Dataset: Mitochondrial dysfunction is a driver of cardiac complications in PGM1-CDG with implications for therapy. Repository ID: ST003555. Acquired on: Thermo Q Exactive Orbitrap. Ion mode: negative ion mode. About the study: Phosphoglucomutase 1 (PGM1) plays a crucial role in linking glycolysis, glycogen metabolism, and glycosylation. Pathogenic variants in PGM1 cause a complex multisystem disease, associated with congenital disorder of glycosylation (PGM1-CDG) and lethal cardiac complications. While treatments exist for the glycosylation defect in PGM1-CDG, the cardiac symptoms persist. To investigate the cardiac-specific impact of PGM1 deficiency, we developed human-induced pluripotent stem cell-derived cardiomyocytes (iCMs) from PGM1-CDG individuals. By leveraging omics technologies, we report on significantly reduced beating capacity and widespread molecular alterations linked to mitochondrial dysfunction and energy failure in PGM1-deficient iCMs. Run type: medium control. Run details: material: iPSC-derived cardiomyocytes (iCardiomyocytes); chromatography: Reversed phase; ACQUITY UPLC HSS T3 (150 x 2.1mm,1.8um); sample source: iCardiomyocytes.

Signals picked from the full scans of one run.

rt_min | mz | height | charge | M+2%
30.81 | 257.378 | 2.2e6 | - | -
30.81 | 312.379 | 1.9e6 | - | -
30.81 | 299.369 | 1.6e6 | - | -
30.81 | 530.725 | 1.5e6 | - | -
30.81 | 584.634 | 1.0e6 | - | -
30.81 | 145.014 | 9.9e5 | - | -
30.81 | 248.333 | 9.9e5 | - | -
30.81 | 504.718 | 9.7e5 | - | -
30.81 | 611.678 | 9.5e5 | - | -
30.81 | 286.362 | 9.4e5 | - | -
30.81 | 725.725 | 9.1e5 | - | -
30.81 | 468.380 | 7.3e5 | - | -
30.81 | 346.238 | 6.4e5 | - | -
30.81 | 318.386 | 5.2e5 | - | -
30.81 | 467.453 | 5.1e5 | - | -
30.81 | 349.351 | 5.0e5 | - | -
30.81 | 519.380 | 4.5e5 | - | -
30.81 | 426.322 | 4.2e5 | - | -
30.81 | 433.388 | 4.0e5 | - | -
30.82 | 250.346 | 9.9e6 | - | -
30.82 | 585.640 | 4.9e6 | - | -
30.82 | 254.923 | 1.1e6 | - | -
30.82 | 240.233 | 7.6e5 | - | -
30.82 | 698.295 | 6.3e5 | - | -
30.82 | 503.712 | 4.6e5 | - | -
30.82 | 873.747 | 4.6e5 | - | -
30.82 | 408.311 | 3.7e5 | - | -
30.82 | 704.749 | 3.6e5 | - | -
30.83 | 336.373 | 4.3e6 | 1 | -
30.83 | 249.340 | 3.4e6 | 1 | -
30.83 | 382.295 | 2.3e6 | 1 | -
30.83 | 601.665 | 2.0e6 | - | -
30.83 | 414.500 | 1.1e6 | - | -
30.83 | 576.647 | 7.0e5 | - | -
30.83 | 778.706 | 6.4e5 | - | -
30.83 | 247.327 | 6.4e5 | - | -
30.83 | 152.035 | 5.7e5 | - | -
30.83 | 138.020 | 5.5e5 | - | -
30.83 | 85.029 | 4.3e5 | - | -
30.83 | 316.398 | 3.7e5 | - | -
30.83 | 429.492 | 3.6e5 | - | -
30.84 | 130.944 | 1.4e7 | - | -
30.84 | 577.654 | 2.0e6 | - | -
30.84 | 414.377 | 1.6e6 | - | -
30.84 | 350.358 | 1.6e6 | 1 | -
30.84 | 893.648 | 1.0e6 | 1 | -
30.84 | 530.370 | 9.8e5 | - | -
30.84 | 253.194 | 8.8e5 | - | -
30.84 | 745.647 | 6.9e5 | 1 | -
30.84 | 299.258 | 4.9e5 | - | -
30.84 | 537.586 | 4.6e5 | - | -
30.84 | 172.966 | 4.2e5 | - | -
30.84 | 559.423 | 3.7e5 | - | -
30.85 | 73.030 | 1.8e6 | - | -
30.85 | 335.367 | 1.4e6 | - | -
30.85 | 255.383 | 9.2e5 | - | -
30.85 | 253.376 | 8.3e5 | - | -
30.85 | 254.395 | 8.2e5 | - | -
30.85 | 363.367 | 7.1e5 | - | -
30.85 | 380.280 | 6.1e5 | - | -
30.85 | 663.737 | 5.3e5 | - | -
30.85 | 311.373 | 4.9e5 | - | -
30.85 | 443.304 | 4.8e5 | - | -
30.85 | 471.323 | 4.0e5 | - | -
30.86 | 254.356 | 1.7e6 | - | -
30.86 | 253.821 | 1.0e6 | - | -
30.86 | 96.970 | 6.5e5 | - | -
30.86 | 212.070 | 4.8e5 | - | -
30.86 | 482.580 | 4.6e5 | - | -
30.86 | 663.713 | 4.3e5 | - | -
30.86 | 254.310 | 4.1e5 | - | -
30.86 | 253.359 | 3.9e6 | - | -
30.86 | 483.539 | 6.0e5 | - | -
30.86 | 171.103 | 3.9e5 | - | -
30.87 | 254.350 | 6.7e5 | - | -
30.87 | 699.725 | 5.4e5 | - | -
30.87 | 423.322 | 4.8e5 | - | -
30.87 | 748.526 | 3.6e5 | - | -
30.88 | 227.201 | 4.9e6 | 1 | -
30.88 | 648.726 | 5.6e5 | - | -
30.89 | 250.346 | 6.3e6 | - | -
30.89 | 253.372 | 4.1e6 | - | -
30.89 | 254.380 | 4.0e6 | - | -
30.89 | 252.365 | 6.6e5 | - | -
30.90 | 254.378 | 1.0e7 | 1 | -
30.90 | 254.382 | 2.3e6 | - | -
30.90 | 112.052 | 6.1e5 | - | -
30.90 | 598.649 | 6.1e5 | - | -
30.90 | 298.363 | 3.8e5 | - | -
30.90 | 219.143 | 3.6e5 | - | -
30.91 | 353.268 | 1.5e6 | - | -
30.91 | 573.623 | 6.1e5 | - | -
30.91 | 253.821 | 5.0e5 | - | -
30.91 | 442.365 | 4.6e5 | - | -
30.91 | 572.436 | 4.4e5 | - | -
30.91 | 214.081 | 4.1e5 | - | -
30.92 | 318.243 | 1.2e7 | 1 | 3
30.93 | 255.558 | 5.0e5 | - | -
30.93 | 529.719 | 5.0e5 | - | -
30.93 | 254.140 | 3.8e5 | - | -
30.93 | 321.254 | 3.7e5 | - | -
30.94 | 650.518 | 6.7e5 | 1 | -
30.94 | 373.306 | 3.9e5 | - | -
30.94 | 173.937 | 3.7e5 | - | -
30.95 | 455.421 | 5.8e5 | - | -
30.95 | 392.316 | 3.7e5 | - | -
30.96 | 642.669 | 4.8e5 | - | -
30.97 | 643.675 | 1.1e6 | 1 | -
30.97 | 424.273 | 3.7e5 | - | -
30.98 | 558.420 | 8.2e5 | - | -
30.98 | 212.080 | 3.9e5 | - | -
30.99 | 448.318 | 3.1e6 | 1 | -
30.99 | 388.296 | 2.1e6 | 1 | -
30.99 | 455.349 | 8.1e5 | - | -
31.00 | 277.217 | 1.9e6 | 1 | -
31.00 | 485.360 | 5.7e5 | - | -
31.01 | 469.401 | 4.0e5 | - | -
31.03 | 130.944 | 1.0e7 | - | -
31.03 | 397.307 | 1.5e6 | - | -
31.04 | 415.354 | 8.0e5 | - | -
31.06 | 339.301 | 2.3e6 | 1 | -
31.06 | 414.286 | 4.1e5 | - | -
31.06 | 212.070 | 4.0e5 | - | -
31.07 | 393.294 | 4.2e5 | - | -
31.07 | 443.349 | 6.5e5 | - | -
31.07 | 454.365 | 6.2e5 | 1 | -
31.08 | 378.337 | 7.7e6 | 1 | 3
31.08 | 415.317 | 5.5e6 | 1 | -
31.08 | 355.296 | 4.2e6 | 1 | -
31.08 | 383.174 | 4.1e6 | - | -
31.08 | 414.314 | 1.3e6 | - | -
31.08 | 424.343 | 1.2e6 | 1 | -
31.08 | 394.344 | 6.7e5 | - | -
31.08 | 416.311 | 4.1e5 | - | -
31.11 | 481.401 | 1.1e6 | 1 | -
31.11 | 323.153 | 9.5e5 | - | -
31.11 | 385.171 | 4.3e5 | - | -
31.11 | 223.083 | 3.6e5 | - | -
31.13 | 530.370 | 5.9e5 | 1 | -
31.13 | 509.394 | 3.7e5 | - | -
31.14 | 384.178 | 4.1e5 | - | -
31.15 | 141.017 | 5.8e6 | - | -
31.15 | 125.097 | 5.2e5 | - | -
31.15 | 873.748 | 4.0e5 | 1 | -
31.15 | 393.294 | 3.9e5 | - | -
31.16 | 254.249 | 3.5e6 | 1 | -
31.16 | 773.679 | 6.5e5 | 1 | -
31.16 | 806.733 | 5.1e5 | 1 | -
31.16 | 484.376 | 4.1e5 | - | -
31.17 | 759.663 | 1.6e6 | 1 | 13
31.17 | 578.491 | 7.0e5 | 1 | -
31.19 | 314.269 | 9.2e5 | 1 | -
31.20 | 130.944 | 1.1e7 | - | -
31.20 | 253.217 | 7.0e6 | 1 | -
31.20 | 141.017 | 5.5e6 | - | -
31.22 | 439.318 | 1.4e6 | - | -
31.24 | 130.944 | 1.1e7 | - | -
31.25 | 454.354 | 7.2e5 | 1 | -
31.25 | 393.294 | 4.4e5 | - | -
31.26 | 556.386 | 1.4e6 | 1 | 9
31.26 | 411.322 | 8.0e5 | 1 | -
31.26 | 447.344 | 7.8e5 | 1 | -
31.26 | 346.286 | 6.6e5 | - | -
31.29 | 269.259 | 5.2e5 | - | -
31.31 | 130.944 | 1.2e7 | - | -
31.31 | 116.929 | 4.3e6 | - | -
31.31 | 431.341 | 1.0e6 | 1 | 31
31.31 | 532.389 | 5.4e5 | - | -
31.31 | 332.259 | 4.3e5 | - | -
31.32 | 455.385 | 1.0e7 | 1 | 5
31.32 | 395.364 | 1.7e6 | 1 | -
31.32 | 341.280 | 6.6e5 | 1 | -
31.32 | 460.318 | 4.4e5 | - | -
31.32 | 472.376 | 4.1e5 | - | -
31.32 | 542.454 | 3.7e5 | 1 | -
31.33 | 253.365 | 3.3e6 | - | -
31.33 | 238.217 | 7.8e5 | 1 | -
31.33 | 556.434 | 6.8e5 | 1 | -
31.33 | 220.207 | 7.2e5 | - | -
31.36 | 269.393 | 7.0e5 | - | -
31.36 | 346.285 | 7.0e5 | - | -
31.36 | 327.301 | 6.7e5 | 1 | -
31.37 | 387.322 | 5.5e6 | 1 | 3
31.37 | 363.277 | 4.1e5 | - | -
31.38 | 130.944 | 1.2e7 | - | -
31.38 | 156.013 | 3.2e6 | - | -
31.38 | 270.399 | 2.1e6 | 1 | -
31.38 | 267.244 | 2.0e6 | - | -
31.38 | 433.320 | 5.6e5 | 1 | 30
31.39 | 467.349 | 1.0e6 | - | -
31.41 | 475.354 | 4.6e5 | 1 | -
31.43 | 393.348 | 2.8e6 | 1 | -
31.43 | 170.119 | 2.5e6 | - | -
31.44 | 141.017 | 5.5e6 | - | -
31.44 | 196.171 | 6.1e5 | - | -
31.44 | 518.370 | 4.8e5 | - | -
31.44 | 388.306 | 3.9e5 | - | -
31.45 | 393.294 | 4.2e5 | - | -
31.45 | 413.338 | 3.7e5 | - | -
31.46 | 462.333 | 6.6e6 | 1 | 4
31.46 | 402.312 | 4.2e6 | 1 | -
31.47 | 407.327 | 9.6e5 | 1 | -
31.47 | 469.438 | 6.1e5 | 1 | -
31.47 | 438.289 | 5.0e5 | - | -
31.47 | 212.080 | 4.2e5 | - | -
31.48 | 241.217 | 4.0e6 | 1 | -
31.48 | 326.269 | 1.9e6 | 1 | -
31.48 | 369.275 | 1.4e6 | 1 | -
31.48 | 212.071 | 4.4e5 | - | -
31.49 | 130.944 | 9.3e6 | - | -
31.49 | 425.338 | 1.1e6 | - | -
31.49 | 498.355 | 4.8e5 | - | -
31.51 | 386.291 | 1.2e6 | 1 | -
31.53 | 338.289 | 5.4e5 | - | -
31.56 | 337.285 | 2.7e6 | - | -
31.56 | 457.365 | 2.6e6 | 1 | -
31.56 | 493.365 | 3.7e5 | 1 | -
31.57 | 335.270 | 1.6e6 | 1 | -
31.57 | 409.343 | 7.2e5 | - | -
31.57 | 393.293 | 3.8e5 | - | -
31.58 | 469.365 | 2.2e6 | 1 | -
31.58 | 283.239 | 1.3e6 | - | -
31.58 | 354.312 | 6.2e5 | 1 | -
31.58 | 510.428 | 4.3e5 | 1 | -
31.59 | 414.333 | 1.2e6 | 1 | -
31.60 | 481.401 | 1.5e6 | 1 | -
31.62 | 484.376 | 5.4e5 | 1 | -
31.62 | 130.944 | 8.7e6 | - | -
31.63 | 611.508 | 7.2e5 | 1 | -
31.66 | 393.294 | 3.9e5 | - | -
31.67 | 471.380 | 5.3e5 | 1 | -
31.68 | 346.286 | 8.6e5 | - | -
31.69 | 399.359 | 3.7e5 | - | -
31.70 | 459.380 | 8.8e5 | 1 | -
31.70 | 393.294 | 3.8e5 | - | -
31.71 | 254.371 | 5.6e6 | - | -
31.71 | 114.092 | 1.6e6 | - | -
31.71 | 413.290 | 1.3e6 | 1 | -
31.72 | 695.311 | 1.1e7 | 1 | 9
31.72 | 77.260 | 4.2e5 | - | -
31.73 | 711.306 | 6.1e5 | 1 | -
31.74 | 346.286 | 9.4e5 | - | -
31.75 | 583.353 | 1.0e6 | - | -
31.75 | 200.166 | 3.7e5 | - | -
31.77 | 130.944 | 8.5e6 | - | -
31.77 | 447.344 | 5.5e5 | 1 | -
31.78 | 279.244 | 1.1e6 | 1 | -
31.79 | 141.017 | 5.4e6 | - | -
31.79 | 393.294 | 3.7e5 | - | -
31.80 | 239.059 | 1.0e6 | - | -
31.81 | 267.233 | 3.7e5 | - | -
31.82 | 355.296 | 4.7e6 | 1 | -
31.82 | 415.317 | 1.3e6 | - | -
31.82 | 354.264 | 5.2e5 | - | -
31.83 | 87.009 | 2.3e6 | - | -
31.83 | 212.071 | 4.3e5 | - | -
31.85 | 381.348 | 1.4e6 | 1 | -
31.85 | 393.294 | 3.9e5 | - | -
31.86 | 441.370 | 1.3e6 | 1 | -
31.86 | 487.375 | 9.7e5 | - | -
31.87 | 441.333 | 4.1e5 | - | -
31.87 | 445.320 | 4.0e5 | - | -
31.90 | 314.269 | 4.9e5 | - | -
31.92 | 212.080 | 4.0e5 | - | -
31.93 | 455.422 | 7.1e5 | 1 | -
31.94 | 130.944 | 8.9e6 | - | -
31.94 | 486.391 | 9.4e5 | 1 | -
31.94 | 426.370 | 5.4e5 | 1 | -
31.97 | 286.427 | 5.3e6 | 1 | -
31.97 | 254.371 | 4.5e6 | - | -
31.97 | 393.348 | 3.5e6 | 1 | -
31.97 | 457.401 | 2.3e6 | 1 | -
31.97 | 285.421 | 1.7e6 | - | -
31.97 | 108.996 | 1.5e6 | - | -
31.97 | 346.286 | 1.0e6 | - | -
31.98 | 130.944 | 1.1e7 | - | -
31.98 | 158.119 | 7.3e6 | 1 | -
31.98 | 331.267 | 7.0e6 | 1 | 4
31.98 | 75.009 | 8.3e5 | - | -
32.00 | 439.318 | 2.2e6 | 1 | -
32.00 | 328.285 | 5.0e5 | - | -
32.00 | 393.293 | 4.1e5 | - | -
32.01 | 453.370 | 1.3e6 | 1 | -
32.02 | 473.360 | 6.9e5 | 1 | -
32.03 | 419.319 | 4.3e5 | - | -
32.03 | 419.283 | 4.0e5 | - | -
32.03 | 212.080 | 4.0e5 | - | -
32.03 | 447.443 | 3.8e5 | 1 | -
32.04 | 427.354 | 5.1e5 | - | -
32.04 | 536.444 | 4.8e5 | 1 | -
32.05 | 337.322 | 4.9e6 | 1 | -
32.06 | 397.343 | 8.1e5 | 1 | -
32.06 | 393.294 | 3.7e5 | - | -
32.09 | 130.944 | 1.0e7 | - | -
32.10 | 587.508 | 3.6e6 | 1 | 7
32.10 | 601.524 | 1.3e6 | 1 | -
32.10 | 701.593 | 7.4e5 | 1 | -
32.10 | 315.253 | 5.3e5 | - | -
32.10 | 414.358 | 4.1e5 | - | -
32.11 | 511.474 | 1.4e6 | 1 | -
32.11 | 443.385 | 8.5e5 | - | -
32.13 | 337.235 | 9.4e5 | 1 | -
32.14 | 130.944 | 1.0e7 | 1 | -
32.14 | 75.009 | 7.5e5 | - | -
32.14 | 492.381 | 3.8e5 | - | -
32.16 | 526.459 | 9.5e5 | 1 | -
32.17 | 539.371 | 6.7e5 | - | -
32.17 | 255.240 | 5.6e5 | - | -
32.17 | 558.402 | 4.3e5 | - | -
32.18 | 523.376 | 1.4e6 | 1 | -
32.18 | 255.227 | 4.8e5 | - | -
32.20 | 532.386 | 1.2e6 | - | -
32.20 | 425.338 | 8.8e5 | 1 | -
32.21 | 346.285 | 8.0e5 | - | -
32.21 | 255.241 | 4.5e5 | - | -
32.22 | 499.331 | 6.7e5 | - | -
32.23 | 326.269 | 9.7e5 | 1 | -
32.24 | 212.071 | 3.9e5 | - | -
32.26 | 75.009 | 9.2e5 | - | -
32.27 | 346.285 | 8.0e5 | - | -
32.29 | 393.294 | 3.9e5 | - | -
32.30 | 265.228 | 3.7e5 | - | -
32.32 | 432.385 | 1.2e6 | 1 | -
32.32 | 346.285 | 8.9e5 | - | -
32.32 | 212.070 | 4.5e5 | - | -
32.33 | 568.507 | 4.1e5 | 1 | -
32.35 | 417.333 | 7.2e5 | 1 | -
32.36 | 75.009 | 7.0e5 | - | -
32.38 | 212.070 | 4.5e5 | - | -
32.42 | 339.301 | 8.8e5 | - | -
32.42 | 393.294 | 3.6e5 | - | -
32.43 | 254.371 | 3.2e6 | - | -
32.43 | 531.475 | 7.0e5 | 1 | -
32.43 | 212.070 | 4.2e5 | - | -
32.44 | 130.944 | 8.4e6 | - | -
32.44 | 433.357 | 6.7e5 | - | -
32.44 | 469.438 | 6.0e5 | 1 | -
32.44 | 212.071 | 3.9e5 | - | -
32.45 | 473.396 | 5.1e5 | 1 | -
32.45 | 613.524 | 4.6e5 | 1 | -
32.46 | 299.270 | 9.6e5 | 1 | -
32.46 | 536.444 | 6.0e5 | 1 | -
32.46 | 457.401 | 1.0e7 | 1 | 4
32.46 | 325.322 | 8.2e5 | 1 | -
32.47 | 469.401 | 2.0e6 | 1 | -
32.49 | 401.338 | 2.1e6 | 1 | -
32.49 | 341.316 | 1.5e6 | 1 | -
32.49 | 75.009 | 7.8e5 | - | -
32.49 | 441.333 | 3.7e5 | - | -
32.52 | 438.359 | 4.3e6 | 1 | 4
32.52 | 378.337 | 1.5e6 | 1 | -
32.52 | 75.009 | 8.3e5 | - | -
32.53 | 130.944 | 9.0e6 | - | -
32.53 | 141.017 | 5.4e6 | - | -
32.53 | 210.150 | 5.0e6 | - | -
32.53 | 254.371 | 3.1e6 | - | -
32.53 | 534.464 | 1.1e6 | - | -
32.54 | 455.422 | 1.3e6 | 1 | -
32.54 | 98.061 | 4.5e5 | - | -
32.55 | 487.375 | 7.1e5 | 1 | -
32.56 | 535.468 | 3.7e5 | - | -
32.57 | 353.316 | 5.0e6 | 1 | 2
32.57 | 415.306 | 1.4e6 | - | -
32.57 | 394.332 | 8.0e5 | 1 | -
32.57 | 454.354 | 7.2e5 | 1 | -
32.57 | 212.071 | 4.8e5 | - | -
32.57 | 393.293 | 3.7e5 | - | -
32.58 | 329.199 | 5.9e5 | 1 | -
32.58 | 212.070 | 4.6e5 | - | -
32.59 | 269.248 | 1.3e6 | 1 | -
32.62 | 346.286 | 1.0e6 | - | -
32.63 | 403.306 | 4.0e5 | - | -
32.65 | 463.328 | 1.1e6 | - | -
32.66 | 492.406 | 9.0e5 | 1 | -
32.67 | 346.285 | 1.1e6 | - | -
32.67 | 539.371 | 4.9e5 | 1 | -
32.68 | 537.391 | 4.2e6 | 1 | 5
32.68 | 553.386 | 2.4e6 | 1 | 6
32.69 | 513.347 | 1.3e6 | 1 | 33
32.69 | 609.322 | 3.8e5 | 1 | -
32.70 | 254.371 | 3.0e6 | - | -
32.71 | 130.944 | 8.8e6 | - | -
32.71 | 395.364 | 5.4e6 | 1 | 3
32.71 | 455.385 | 4.4e6 | 1 | 4
32.72 | 431.341 | 9.0e5 | 1 | 32
32.72 | 407.300 | 3.7e5 | - | -
32.78 | 345.282 | 5.8e6 | 1 | -
32.80 | 130.944 | 8.5e6 | - | -
32.81 | 484.412 | 3.7e5 | - | -
32.83 | 254.371 | 2.8e6 | - | -
32.83 | 346.286 | 1.1e6 | - | -
32.83 | 424.390 | 8.1e5 | 1 | -
32.83 | 465.406 | 4.3e5 | 1 | -
32.84 | 335.270 | 9.4e5 | 1 | -
32.85 | 279.244 | 9.2e5 | - | -
32.87 | 75.009 | 9.1e5 | - | -
32.87 | 466.438 | 5.4e5 | 1 | -
32.88 | 457.365 | 6.0e5 | 1 | -
32.90 | 115.921 | 1.3e7 | - | -
32.90 | 130.944 | 8.3e6 | - | -
